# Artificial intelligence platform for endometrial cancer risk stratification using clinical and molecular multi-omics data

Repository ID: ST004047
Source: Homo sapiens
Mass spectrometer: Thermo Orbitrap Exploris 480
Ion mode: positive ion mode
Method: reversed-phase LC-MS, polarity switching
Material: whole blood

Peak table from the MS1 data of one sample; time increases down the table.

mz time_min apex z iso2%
132.131 7.56 4.3e5 - -
332.316 7.57 4.5e6 1 -
323.159 7.58 2.4e6 1 -
374.207 7.58 9.1e5 - -
223.064 7.58 9.0e5 - -
337.075 7.58 4.1e5 - -
236.237 7.59 2.9e6 1 -
352.225 7.59 1.9e6 1 -
446.326 7.59 8.5e5 - -
396.188 7.59 7.0e5 - -
369.141 7.59 4.8e5 - -
334.214 7.59 4.4e5 - -
347.159 7.61 1.3e6 - -
543.313 7.61 4.5e5 - -
384.311 7.61 4.3e5 - -
191.179 7.61 4.2e5 - -
422.326 7.62 4.1e6 1 5
356.262 7.62 1.3e6 - -
339.235 7.62 6.7e5 - -
209.190 7.62 4.9e5 - -
486.379 7.62 4.8e5 - -
792.568 7.62 4.4e5 - -
516.308 7.62 4.4e5 - -
440.337 7.63 1.4e6 1 -
481.400 7.63 4.9e5 - -
522.286 7.65 2.8e6 1 -
235.169 7.65 2.4e6 - -
107.967 7.65 1.5e6 - -
482.293 7.65 1.2e6 1 -
500.304 7.65 9.3e5 - -
748.541 7.65 5.7e5 1 -
90.091 7.66 4.0e6 - -
544.268 7.66 2.1e6 1 -
249.185 7.66 1.8e6 - -
652.441 7.66 5.0e5 - -
339.268 7.66 4.2e5 - -
416.316 7.68 3.2e6 1 -
704.515 7.68 9.6e5 1 -
637.765 7.68 7.5e5 3 -
438.298 7.68 6.1e5 - -
433.178 7.69 8.8e5 - -
601.265 7.69 5.7e5 - -
558.247 7.69 5.0e5 - -
491.231 7.69 4.6e5 - -
580.229 7.69 4.2e5 - -
660.489 7.70 1.0e6 1 -
623.090 7.70 7.8e5 3 -
267.157 7.70 6.4e5 - -
310.235 7.70 6.0e5 - -
87.044 7.70 4.1e5 - -
223.133 7.72 2.5e6 - -
288.254 7.72 1.9e6 - -
608.414 7.72 9.7e5 3 -
474.951 7.72 7.4e5 - -
635.376 7.72 6.8e5 - -
265.144 7.72 5.7e5 - -
560.372 7.72 4.7e5 - -
492.308 7.73 1.8e6 1 -
365.320 7.73 5.6e5 - -
514.290 7.73 4.2e5 - -
616.463 7.74 1.4e6 1 -
593.739 7.74 1.2e6 3 -
579.064 7.74 1.2e6 3 -
437.287 7.74 7.3e5 - -
118.128 7.74 4.7e5 - -
664.462 7.74 4.1e5 - -
400.222 7.75 4.5e6 1 -
360.230 7.75 1.8e6 1 -
490.353 7.75 1.2e6 1 -
445.295 7.75 8.3e5 - -
435.199 7.75 6.7e5 - -
422.204 7.76 1.9e6 1 -
564.388 7.76 1.5e6 3 -
482.381 7.76 1.1e6 - -
500.260 7.76 5.8e5 - -
837.565 7.76 5.7e5 - -
859.580 7.76 5.7e5 2 -
355.185 7.76 5.2e5 - -
377.168 7.76 4.6e5 - -
522.241 7.76 4.1e5 - -
471.272 7.77 3.0e6 1 -
549.713 7.77 2.3e6 3 -
572.437 7.77 1.9e6 1 -
466.316 7.77 1.5e6 - -
449.290 7.77 1.5e6 - -
493.254 7.77 9.2e5 - -
504.314 7.77 8.6e5 1 -
507.293 7.77 8.0e5 - -
580.328 7.77 4.3e5 - -
815.552 7.78 1.1e6 2 -
499.324 7.78 6.3e5 - -
620.437 7.78 5.5e5 - -
535.037 7.79 1.6e6 3 -
793.539 7.79 1.3e6 2 -
528.411 7.80 2.1e6 1 -
459.355 7.80 1.8e6 - -
371.159 7.80 8.2e5 - -
251.201 7.80 6.1e5 - -
576.410 7.80 5.5e5 - -
437.374 7.81 2.0e6 1 -
